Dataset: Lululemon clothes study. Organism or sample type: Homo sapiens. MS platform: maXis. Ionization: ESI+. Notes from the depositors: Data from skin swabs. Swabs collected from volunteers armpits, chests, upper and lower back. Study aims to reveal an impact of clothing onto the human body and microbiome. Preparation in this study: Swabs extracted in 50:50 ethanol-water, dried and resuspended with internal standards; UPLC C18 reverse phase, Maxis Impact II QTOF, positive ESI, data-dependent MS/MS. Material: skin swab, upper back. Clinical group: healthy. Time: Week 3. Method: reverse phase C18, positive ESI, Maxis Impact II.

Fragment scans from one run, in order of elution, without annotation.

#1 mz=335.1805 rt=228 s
peak_mz,Intensity
335.183,999
207.066,128
309.211,111
199.148,108
231.062,108
179.084,106
318.138,106
175.071,100
333.160,97
119.083,91

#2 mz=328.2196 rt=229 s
peak_mz,Intensity
295.193,999
159.067,356
309.206,339
328.224,339
110.105,305
121.105,305
185.111,305
255.181,305
174.129,296
282.189,296

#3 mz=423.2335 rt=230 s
peak_mz,Intensity
423.230,999
421.220,783
388.210,601
227.127,579
217.138,556
387.194,556
231.121,534
169.105,488
389.234,443
187.090,431

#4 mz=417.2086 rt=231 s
peak_mz,Intensity
399.200,999
383.202,579
315.085,535
401.252,447
201.112,430
245.135,430
263.106,421
167.069,403
231.124,386
99.045,350

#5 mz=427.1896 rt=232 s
peak_mz,Intensity
427.196,999
225.108,961
425.214,296
226.113,226
425.257,178
208.085,160
395.247,157
375.211,143
121.069,139
180.079,139

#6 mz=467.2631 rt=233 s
peak_mz,Intensity
467.266,999
251.126,407
465.249,346
267.152,241
241.147,204
110.068,194
261.140,189
124.094,185
227.132,185
447.233,185

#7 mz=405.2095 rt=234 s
peak_mz,Intensity
227.126,999
387.206,702
243.124,551
217.107,541
245.140,327
405.214,322
143.071,292
217.148,268
189.111,263
355.214,253

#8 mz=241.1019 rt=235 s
peak_mz,Intensity
205.128,999
170.083,829
190.064,810
237.134,773
155.107,697
196.130,641
99.037,584
113.101,584
122.030,584
222.071,584

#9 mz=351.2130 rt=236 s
peak_mz,Intensity
351.211,999
205.122,819
349.197,594
234.114,531
203.142,477
222.096,378
126.062,342
183.109,342
254.117,342
333.169,342

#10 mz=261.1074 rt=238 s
peak_mz,Intensity
261.106,999
175.006,232
227.167,199
173.101,185
225.044,185
95.049,179
113.061,179
245.100,179
127.073,172
131.002,152

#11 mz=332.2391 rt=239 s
peak_mz,Intensity
251.165,999
252.168,401
169.123,350
240.038,341
149.061,324
137.062,316
330.192,316
105.037,299
293.139,299
123.085,290

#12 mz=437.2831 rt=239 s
peak_mz,Intensity
437.285,999
435.271,532
435.234,399
417.239,270
85.028,225
191.142,192
131.041,174
420.283,165
430.246,156
417.160,151

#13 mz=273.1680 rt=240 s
peak_mz,Intensity
273.169,999
141.091,291
222.123,283
265.106,275
171.100,268
113.063,244
225.050,244
133.103,228
213.128,220
217.142,220

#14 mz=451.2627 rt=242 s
peak_mz,Intensity
451.266,999
335.184,278
449.250,273
163.078,162
251.125,144
167.071,134
431.270,134
434.259,126
433.252,121
125.096,116

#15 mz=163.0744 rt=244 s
peak_mz,Intensity
163.073,999
105.034,787
136.090,206
104.937,125
106.035,114

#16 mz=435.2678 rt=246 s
peak_mz,Intensity
435.270,999
401.217,340
231.120,288
227.126,264
213.111,235
245.139,168
417.262,168
214.115,154
402.224,148
317.187,136

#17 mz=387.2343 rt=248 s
peak_mz,Intensity
387.238,999
369.220,303
97.102,281
189.113,236
108.090,214
125.095,214
385.257,192
139.113,165
171.087,165
201.107,156

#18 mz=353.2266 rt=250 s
peak_mz,Intensity
353.230,999
351.212,333
334.177,192
147.078,178
136.074,174
159.115,174
167.091,160
83.086,150
135.084,150
109.062,145

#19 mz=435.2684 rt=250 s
peak_mz,Intensity
435.268,999
433.215,196
433.256,179
277.153,159
151.073,115
361.205,110
418.268,110
115.041,104
417.260,104
415.246,101

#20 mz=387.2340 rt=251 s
peak_mz,Intensity
387.239,999
385.273,415
191.106,304
227.122,304
231.101,269
171.095,234
223.167,222
189.109,216
109.061,210
251.106,210

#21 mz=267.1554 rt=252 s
peak_mz,Intensity
267.155,999
249.146,404
221.118,305
171.110,275
222.149,275
137.135,259
151.115,259
251.194,259
161.132,244
233.152,244

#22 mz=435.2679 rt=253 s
peak_mz,Intensity
435.270,999
433.247,167
107.084,154
417.255,111
226.073,103
340.185,101
399.248,101
187.081,99
193.121,99
181.099,88

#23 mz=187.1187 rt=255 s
peak_mz,Intensity
187.121,999
111.115,153
141.086,153
97.102,149
168.109,144
163.970,139
151.152,130
87.032,116
99.079,116
171.136,116

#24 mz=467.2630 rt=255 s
peak_mz,Intensity
465.243,999
465.279,827
207.100,515
447.201,484
123.058,434
465.203,424
99.043,404
239.115,383
433.262,383
447.281,383

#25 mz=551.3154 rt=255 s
peak_mz,Intensity
551.311,999
549.305,900
549.262,830
184.073,795
548.297,387
306.196,352
515.310,295
143.104,274
351.174,260
173.088,253

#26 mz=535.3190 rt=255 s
peak_mz,Intensity
535.321,999
533.301,693
533.346,513
125.094,506
532.255,493
518.319,446
165.089,366
292.206,280
479.322,266
321.196,260

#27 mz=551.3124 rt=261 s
peak_mz,Intensity
551.315,999
533.307,448
549.371,408
291.161,368
311.187,360
166.089,352
227.143,320
317.176,320
325.178,312
458.197,304

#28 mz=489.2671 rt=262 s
peak_mz,Intensity
471.263,999
227.126,916
171.105,800
245.136,647
181.122,391
189.119,346
472.261,346
301.161,327
487.190,307
450.176,295

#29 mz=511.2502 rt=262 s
peak_mz,Intensity
511.254,999
509.271,296
177.107,266
267.119,250
323.147,246
99.043,237
132.103,233
93.068,191
385.199,166
248.141,158

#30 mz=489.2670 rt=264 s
peak_mz,Intensity
261.114,999
175.151,957
471.250,832
213.109,728
274.174,728
473.250,728
179.111,687
255.022,687
315.166,687
127.111,666

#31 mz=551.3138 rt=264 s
peak_mz,Intensity
549.304,999
551.315,814
251.127,383
267.160,376
417.214,315
248.124,294
195.106,287
165.089,274
389.199,267
331.235,253

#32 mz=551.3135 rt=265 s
peak_mz,Intensity
551.314,999
549.309,653
133.086,403
327.199,365
181.050,333
418.497,314
548.282,275
288.151,263
221.140,256
399.196,256

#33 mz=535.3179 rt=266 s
peak_mz,Intensity
535.322,999
533.302,306
133.086,199
181.088,137
267.156,131
327.199,125
181.120,122
393.172,122
521.276,116
393.218,107

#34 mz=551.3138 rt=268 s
peak_mz,Intensity
549.309,999
551.318,883
267.154,480
143.108,426
299.132,380
549.264,372
249.113,333
327.192,325
433.220,325
189.119,310

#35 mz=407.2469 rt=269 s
peak_mz,Intensity
407.247,999
229.146,343
355.137,325
405.235,253
224.098,223
209.077,217
139.106,211
205.196,199
182.078,187
201.165,187

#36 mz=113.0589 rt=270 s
peak_mz,Intensity
113.059,999
113.078,167
113.107,55

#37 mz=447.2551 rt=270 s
peak_mz,Intensity
245.136,999
429.251,952
321.168,886
259.154,599
241.146,513
411.231,440
227.127,426
209.155,420
260.154,380
99.079,366

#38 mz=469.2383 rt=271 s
peak_mz,Intensity
469.240,999
467.226,337
265.105,240
467.269,240
467.293,219
231.086,202
279.152,198
123.084,169
193.085,169
449.231,160

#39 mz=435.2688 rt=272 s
peak_mz,Intensity
435.270,999
401.274,93
417.263,93
433.249,93
245.139,92
129.045,70
232.129,64
333.188,64
315.154,62
351.236,62

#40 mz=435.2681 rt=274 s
peak_mz,Intensity
435.267,999
433.268,635
229.146,412
301.213,283
314.098,277
427.960,277
410.687,270
366.249,263
397.290,263
419.284,257

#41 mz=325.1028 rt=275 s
peak_mz,Intensity
113.061,999
205.122,492
194.068,468
185.149,312
207.055,312
233.152,304
307.167,289
185.198,281
323.183,281
315.112,265

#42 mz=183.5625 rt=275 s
peak_mz,Intensity
83.053,999
109.101,999
181.062,945
181.037,918
85.025,864
142.994,864
147.074,837
179.016,810
139.134,783
172.052,783

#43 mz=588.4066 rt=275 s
peak_mz,Intensity
302.267,999
113.060,524
127.075,451
585.231,419
211.141,362
227.125,354
149.093,338
312.199,338
586.299,338
223.110,330

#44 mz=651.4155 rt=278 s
peak_mz,Intensity
365.277,999
366.278,196
240.230,161
262.212,134
307.272,94
241.234,81
126.051,49
649.344,44
343.293,40
365.231,37

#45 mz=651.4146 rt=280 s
peak_mz,Intensity
365.276,999
240.235,954
343.298,486
366.280,468
227.129,441
433.211,414
247.131,351
377.189,342
189.116,333
335.167,324

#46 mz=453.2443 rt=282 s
peak_mz,Intensity
453.243,999
451.267,583
345.244,408
371.221,316
267.126,308
279.139,308
393.216,308
85.094,300
161.089,300
435.269,283

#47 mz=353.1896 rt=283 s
peak_mz,Intensity
353.189,999
107.085,480
167.107,480
105.045,356
166.117,287
126.100,271
334.237,263
139.071,248
93.068,240
330.174,240

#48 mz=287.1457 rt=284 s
peak_mz,Intensity
113.059,999
114.062,183
241.236,148
106.053,95
187.143,88
251.196,77
271.224,69
240.228,68
171.212,62
213.145,62

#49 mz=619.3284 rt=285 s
peak_mz,Intensity
415.227,999
227.128,891
245.135,725
413.215,685
617.333,617
599.302,539
397.226,519
125.098,509
189.112,500
414.221,500

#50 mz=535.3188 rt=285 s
peak_mz,Intensity
535.321,999
533.303,536
184.074,295
419.234,241
151.112,204
500.318,186
519.312,182
191.106,177
518.318,177
143.104,173

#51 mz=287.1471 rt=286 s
peak_mz,Intensity
113.059,999
182.070,135
133.096,116
104.060,109
172.065,109
195.122,109
109.100,103
183.117,103
113.091,100
88.042,93

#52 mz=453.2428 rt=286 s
peak_mz,Intensity
451.268,999
453.244,540
247.165,263
342.172,263
451.300,250
245.159,243
227.123,236
234.123,236
367.268,236
97.073,230

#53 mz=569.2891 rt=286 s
peak_mz,Intensity
569.290,999
219.101,192
567.303,179
227.131,175
534.317,175
409.183,162
535.327,162
566.263,159
409.223,152
293.230,145

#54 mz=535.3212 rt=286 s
peak_mz,Intensity
535.320,999
533.310,851
518.320,591
519.318,363
293.172,246
477.293,220
533.260,211
184.072,197
249.148,188
344.156,166

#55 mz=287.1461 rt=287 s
peak_mz,Intensity
113.059,999
285.290,158
253.222,123
267.193,113
251.194,110
171.098,104
105.064,101
233.158,101
97.059,98
177.127,98

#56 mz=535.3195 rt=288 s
peak_mz,Intensity
535.322,999
533.309,420
309.164,206
249.149,182
184.070,166
261.113,159
265.156,159
114.094,139
293.094,139
390.228,139

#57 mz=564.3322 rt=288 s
peak_mz,Intensity
249.113,999
561.342,819
107.049,672
493.332,639
307.096,623
223.115,606
547.350,606
317.180,573
365.229,573
393.204,573

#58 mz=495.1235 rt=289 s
peak_mz,Intensity
495.125,999
347.105,296
229.120,268
493.281,234
277.193,182
279.166,182
143.110,177
484.254,172
180.101,167
231.144,167

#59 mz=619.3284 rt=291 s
peak_mz,Intensity
227.128,999
415.234,568
316.287,542
617.328,542
599.326,491
619.322,491
309.127,482
599.317,422
599.343,422
385.221,396

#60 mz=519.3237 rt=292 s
peak_mz,Intensity
519.324,999
517.281,376
517.313,229
127.080,199
187.078,177
263.071,177
171.082,164
384.229,164
159.101,151
167.113,151

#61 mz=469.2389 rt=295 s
peak_mz,Intensity
469.241,999
467.262,136
230.245,122
293.200,122
268.157,119
111.071,113
236.182,113
109.067,107
113.101,101
125.091,101

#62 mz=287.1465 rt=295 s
peak_mz,Intensity
113.059,999
172.109,210
235.206,173
171.045,169
112.964,160
251.165,160
153.092,155
270.212,155
114.060,146
113.091,141

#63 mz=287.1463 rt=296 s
peak_mz,Intensity
113.060,999
287.148,203
169.102,141
212.207,141
272.120,141
201.052,137
243.136,137
190.169,132
195.166,132
241.227,132

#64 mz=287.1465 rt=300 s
peak_mz,Intensity
113.059,999
114.063,167
201.051,145
271.188,133
135.045,105
278.155,105
229.079,102
97.065,97
114.111,91
120.067,91

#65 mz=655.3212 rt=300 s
peak_mz,Intensity
655.331,999
653.350,310
171.118,245
469.240,245
213.128,234
83.046,228
439.303,228
387.711,222
251.941,216
653.310,216

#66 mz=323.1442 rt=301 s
peak_mz,Intensity
323.145,999
139.010,165
317.105,153
321.204,134
207.152,122
245.078,122
289.139,118
119.087,114
163.110,110
194.083,110

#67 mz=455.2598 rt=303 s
peak_mz,Intensity
455.262,999
141.055,241
439.269,235
297.169,229
149.095,223
344.208,223
95.063,217
251.211,217
435.225,217
131.087,199

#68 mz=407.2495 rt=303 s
peak_mz,Intensity
407.253,999
390.240,206
121.038,191
373.238,161
307.190,131
312.156,127
359.187,127
146.104,123
389.245,123
289.203,120

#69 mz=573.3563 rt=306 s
peak_mz,Intensity
227.130,999
455.259,745
245.138,698
537.339,563
293.215,531
123.081,507
387.245,444
107.085,404
294.210,389
519.284,380

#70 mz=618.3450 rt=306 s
peak_mz,Intensity
227.127,999
413.219,774
618.348,691
583.309,658
584.313,641
361.217,466
616.294,458
177.053,433
558.024,416
397.226,391

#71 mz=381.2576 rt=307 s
peak_mz,Intensity
381.261,999
171.100,409
254.130,291
363.244,275
379.249,268
251.120,260
343.227,260
123.040,252
260.143,252
284.139,244

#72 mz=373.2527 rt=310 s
peak_mz,Intensity
373.256,999
245.138,95
165.124,61
254.244,57
93.073,53
268.267,53
207.095,51
243.153,50
336.242,50
153.028,47

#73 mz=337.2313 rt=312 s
peak_mz,Intensity
337.234,999
222.144,134
106.081,119
101.051,109
319.224,106
167.101,97
111.090,94
163.148,94
188.115,94
284.213,94

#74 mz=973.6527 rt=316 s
peak_mz,Intensity
268.262,999
371.326,394
372.329,261
519.221,130
314.063,117
395.245,117
727.354,117
405.229,114
354.137,110
660.344,110

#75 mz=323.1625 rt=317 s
peak_mz,Intensity
323.164,999
176.081,285
259.166,187
321.198,147
305.175,144
182.092,138
202.101,129
266.135,116
295.172,113
131.082,107

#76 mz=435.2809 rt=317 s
peak_mz,Intensity
435.281,999
250.145,863
121.042,660
135.120,643
169.105,626
433.252,626
305.155,559
139.101,542
163.117,542
253.145,525

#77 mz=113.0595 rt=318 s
peak_mz,Intensity
113.061,999
94.177,116

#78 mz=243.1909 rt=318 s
peak_mz,Intensity
227.198,999
99.079,929
226.215,858
165.158,771
113.062,596
107.090,490
225.192,490
225.989,490
99.043,473
109.098,473

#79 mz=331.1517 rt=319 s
peak_mz,Intensity
268.262,999
148.987,917
329.313,534
269.266,500
149.991,322
295.227,280
220.079,260
219.172,246
98.098,240
93.073,233

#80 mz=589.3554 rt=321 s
peak_mz,Intensity
227.127,999
573.330,639
183.113,414
587.323,414
244.227,405
245.142,405
97.069,396
203.127,378
175.095,351
553.325,342

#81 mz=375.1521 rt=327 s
peak_mz,Intensity
149.059,999
150.061,246
341.132,122
237.150,86
116.064,84
373.223,84
113.059,79
225.077,76
279.146,76
150.041,74

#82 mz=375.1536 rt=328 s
peak_mz,Intensity
149.059,999
341.129,520
105.031,373
110.103,274
339.262,253
267.163,246
267.293,246
207.146,239
225.214,225
285.148,225

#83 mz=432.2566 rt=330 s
peak_mz,Intensity
415.232,999
201.112,477
416.234,344
215.121,206
287.180,194
430.221,170
184.104,150
161.058,138
235.096,138
111.034,133

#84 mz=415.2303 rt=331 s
peak_mz,Intensity
415.233,999
201.113,267
287.189,133
111.045,131
227.122,98
215.123,97
101.061,95
129.055,72
399.235,67
113.065,61

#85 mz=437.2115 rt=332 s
peak_mz,Intensity
437.213,999
435.323,86
401.248,72
127.077,62
435.277,62
165.130,55
129.054,54
145.105,54
123.122,51
239.092,51

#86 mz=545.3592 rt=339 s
peak_mz,Intensity
545.365,999
503.313,87
529.353,67
543.317,65
284.118,64
197.094,62
339.221,60
107.076,57
161.094,57
315.183,55

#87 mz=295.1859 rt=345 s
peak_mz,Intensity
295.189,999
277.214,545
107.088,194
181.157,176
193.127,176
251.194,176
121.065,170
221.115,170
119.085,164
127.073,151

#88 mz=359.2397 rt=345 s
peak_mz,Intensity
189.111,999
217.141,676
125.094,518
171.099,481
357.261,368
218.144,353
359.243,330
153.088,300
198.141,278
189.141,270

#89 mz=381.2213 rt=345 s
peak_mz,Intensity
381.223,999
199.151,156
174.114,137
379.254,137
238.111,129
183.082,122
251.205,122
193.127,118
215.057,118
355.123,118

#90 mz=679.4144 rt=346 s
peak_mz,Intensity
327.252,999
679.409,613
677.383,604
407.201,504
185.129,479
177.129,453
677.437,445
227.138,336
151.142,327
453.342,319

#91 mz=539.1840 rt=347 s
peak_mz,Intensity
539.189,999
267.158,65
155.101,52
295.243,46
364.225,44
143.111,43
459.285,43
227.126,41
293.216,41
106.036,40

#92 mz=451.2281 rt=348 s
peak_mz,Intensity
451.230,999
371.276,207
372.283,60
449.286,35
185.149,33
406.123,30
289.152,29
349.188,28
433.294,28
224.152,26

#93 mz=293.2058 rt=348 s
peak_mz,Intensity
293.208,999
147.129,198
257.179,198
291.196,198
177.165,164
217.182,164
275.199,164
113.063,158
195.130,158
223.154,158

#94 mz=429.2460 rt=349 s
peak_mz,Intensity
429.249,999
215.128,430
349.300,231
111.044,198
216.128,127
343.174,124
197.107,120
129.054,116
145.102,104
147.062,78

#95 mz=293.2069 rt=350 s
peak_mz,Intensity
293.208,999
147.122,298
133.103,276
165.097,246
277.213,246
135.109,239
242.029,239
275.189,231
151.074,224
135.082,216

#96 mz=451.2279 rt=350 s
peak_mz,Intensity
451.231,999
371.275,163
282.168,39
111.069,37
206.041,34
369.144,34
247.121,33
235.102,31
247.171,31
277.177,31

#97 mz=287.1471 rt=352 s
peak_mz,Intensity
113.059,999
113.094,266
271.222,222
205.027,169
92.060,164
197.115,164
209.154,155
114.065,142
166.140,138
223.180,138

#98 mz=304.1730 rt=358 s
peak_mz,Intensity
113.060,999
114.063,259
239.200,230
211.206,222
121.104,144
221.224,132
231.213,132
99.075,127
105.072,123
287.145,119

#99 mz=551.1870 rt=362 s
peak_mz,Intensity
149.059,999
193.086,615
549.338,405
533.355,333
137.131,304
150.059,290
147.100,261
517.308,246
139.073,239
271.230,239

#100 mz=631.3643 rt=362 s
peak_mz,Intensity
365.135,999
548.379,317
443.260,286
629.396,229
223.130,219
326.158,208
300.218,187
415.231,187
169.100,182
611.413,182

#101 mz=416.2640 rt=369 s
peak_mz,Intensity
319.283,999
414.347,269
320.288,252
320.320,203
163.066,198
311.330,192
358.127,192
163.153,187
201.128,181
89.054,176

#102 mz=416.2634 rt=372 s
peak_mz,Intensity
319.284,999
143.075,279
187.053,271
151.094,263
241.035,248
141.159,240
237.211,240
320.289,232
97.098,225
183.138,225

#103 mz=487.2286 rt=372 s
peak_mz,Intensity
487.228,999
407.332,326
409.348,166
485.315,156
137.135,123
421.304,123
483.276,123
173.129,117
164.100,110
338.241,110

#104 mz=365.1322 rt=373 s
peak_mz,Intensity
365.133,999
195.120,603
133.089,438
363.310,396
122.109,314
151.112,281
115.111,272
349.270,239
347.252,231
169.193,223

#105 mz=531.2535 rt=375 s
peak_mz,Intensity
531.254,999
407.271,227
477.279,137
178.120,130
502.239,130
201.096,126
149.097,123
121.063,119
177.108,119
408.224,119

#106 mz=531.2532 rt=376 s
peak_mz,Intensity
531.255,999
513.328,184
435.233,160
135.081,154
403.206,137
107.083,127
524.816,124
197.099,120
257.241,117
451.365,117

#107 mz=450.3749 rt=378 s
peak_mz,Intensity
145.122,999
433.354,309
146.126,179
289.236,111
217.182,96
450.374,90
290.240,89
283.169,63
434.355,63
259.154,61

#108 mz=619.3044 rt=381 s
peak_mz,Intensity
619.311,999
499.362,123
539.351,57
319.222,55
617.414,52
309.128,45
617.397,43
617.377,38
245.138,35
500.368,35

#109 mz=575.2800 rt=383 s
peak_mz,Intensity
575.282,999
495.388,338
573.383,158
455.336,146
107.088,143
573.335,125
559.384,116
319.108,113
163.074,110
496.398,110

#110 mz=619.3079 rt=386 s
peak_mz,Intensity
619.311,999
499.362,180
539.413,92
500.365,83
617.363,82
175.136,79
319.219,63
247.930,61
540.417,61
617.426,61

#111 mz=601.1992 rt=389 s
peak_mz,Intensity
601.206,999
381.099,223
233.080,203
517.377,182
177.112,159
107.076,138
245.147,135
479.167,135
315.281,132
599.378,128

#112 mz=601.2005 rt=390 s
peak_mz,Intensity
601.206,999
233.079,244
415.258,218
381.096,207
517.317,142
133.085,131
479.170,111
519.373,111
517.369,98
518.378,92

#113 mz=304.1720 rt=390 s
peak_mz,Intensity
113.060,999
285.243,582
114.066,441
211.201,300
91.056,188
75.044,176
166.163,170
93.068,153
286.170,141
302.123,141

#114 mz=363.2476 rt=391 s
peak_mz,Intensity
363.253,999
233.058,270
259.158,270
353.219,254
340.211,246
238.160,237
263.197,237
361.232,237
159.030,221
195.122,221

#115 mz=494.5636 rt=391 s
peak_mz,Intensity
494.566,999
270.315,152
177.109,84
87.046,74
165.053,74
327.205,72
222.082,70
441.275,70
359.169,68
463.211,66

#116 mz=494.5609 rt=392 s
peak_mz,Intensity
494.564,999
270.315,130
283.157,95
89.060,74
130.102,72
444.801,67
446.280,67
371.249,61
111.042,60
159.033,60

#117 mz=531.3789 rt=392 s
peak_mz,Intensity
531.384,999
529.373,298
529.341,235
529.359,146
490.259,109
227.141,106
228.120,94
271.228,94
500.752,94
263.129,92

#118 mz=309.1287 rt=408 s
peak_mz,Intensity
309.129,999
221.162,65
191.142,63
289.267,59
125.045,56
131.091,54
267.087,52
237.174,51
121.101,49
243.055,47
